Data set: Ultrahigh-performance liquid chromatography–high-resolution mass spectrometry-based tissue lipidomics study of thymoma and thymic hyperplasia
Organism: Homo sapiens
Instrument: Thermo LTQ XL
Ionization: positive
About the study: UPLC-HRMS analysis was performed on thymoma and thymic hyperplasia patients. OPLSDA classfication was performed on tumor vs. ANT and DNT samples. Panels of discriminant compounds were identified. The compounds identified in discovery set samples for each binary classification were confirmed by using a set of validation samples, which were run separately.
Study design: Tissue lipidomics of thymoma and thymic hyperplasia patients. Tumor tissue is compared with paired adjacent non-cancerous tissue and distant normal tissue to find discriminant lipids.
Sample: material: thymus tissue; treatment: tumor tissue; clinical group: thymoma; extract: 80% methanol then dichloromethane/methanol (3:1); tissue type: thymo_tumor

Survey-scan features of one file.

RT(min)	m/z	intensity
1.31	398.361	1.6e4
1.31	918.786	1.3e4
1.31	406.328	7.9e3
1.33	340.393	4.9e4
1.33	622.369	2.6e4
1.33	691.526	2.3e4
1.33	365.313	2.3e4
1.33	606.374	1.9e4
1.33	917.782	1.4e4
1.33	282.289	1.1e4
1.33	198.697	9.3e3
1.34	364.341	3.4e4
1.34	282.270	2.2e4
1.34	348.310	1.4e4
1.34	758.494	1.1e4
1.34	198.693	1.0e4
1.34	682.517	9.1e3
1.34	401.246	8.7e3
1.34	307.274	7.9e3
1.36	296.294	4.7e4
1.36	904.551	3.6e4
1.36	632.390	2.4e4
1.36	409.181	1.1e4
1.36	803.523	1.0e4
1.36	882.532	1.0e4
1.36	880.516	1.0e4
1.36	303.308	8.0e3
1.37	906.567	4.9e4
1.37	690.468	4.7e4
1.37	327.336	2.6e4
1.37	854.551	1.9e4
1.37	908.583	1.8e4
1.37	968.567	1.8e4
1.37	864.520	1.7e4
1.37	920.546	1.6e4
1.37	894.604	1.5e4
1.37	923.565	1.3e4
1.39	703.536	2.7e4
1.39	786.525	2.6e4
1.39	692.447	2.1e4
1.39	889.559	2.0e4
1.39	320.315	1.6e4
1.39	560.369	7.9e3
1.41	646.406	4.1e4
1.41	878.610	8.8e3
1.42	608.426	1.6e4
1.42	316.308	9.7e3
1.44	812.541	3.1e4
1.44	907.570	2.4e4
1.44	873.565	1.5e4
1.44	436.377	1.4e4
1.44	628.193	1.2e4
1.45	558.435	5.6e4
1.45	510.390	3.3e4
1.45	321.289	1.6e4
1.45	196.810	1.2e4
1.45	464.408	1.2e4
1.45	921.548	7.9e3
1.47	426.466	1.0e5
1.47	419.350	1.3e4
1.47	343.331	1.3e4
1.49	902.535	1.3e4
1.49	760.509	1.2e4
1.49	705.487	1.1e4
1.49	930.565	1.1e4
1.49	391.403	1.1e4
1.49	826.534	1.1e4
1.49	747.532	9.9e3
1.50	341.315	5.5e4
1.50	888.557	5.3e4
1.50	890.572	4.8e4
1.50	876.593	4.2e4
1.50	383.337	2.0e4
1.50	410.470	1.4e4
1.50	172.133	1.4e4
1.52	466.328	4.5e4
1.52	714.468	3.1e4
1.52	950.557	1.6e4
1.52	838.557	1.3e4
1.52	456.403	1.1e4
1.54	892.589	3.9e4
1.54	636.421	3.5e4
1.54	704.484	3.2e4
1.54	824.518	1.2e4
1.55	716.484	2.4e4
1.55	846.510	1.5e4
1.55	725.519	1.4e4
1.57	356.326	9.1e4
1.57	874.579	9.0e4
1.57	834.584	5.1e4
1.57	728.484	4.3e4
1.57	870.546	2.6e4
1.57	401.384	2.2e4
1.57	703.505	1.4e4
1.59	681.492	1.6e4
1.60	872.562	3.2e4
1.60	382.342	2.9e4
1.60	562.444	1.5e4
1.60	848.526	1.3e4
1.60	427.399	1.0e4
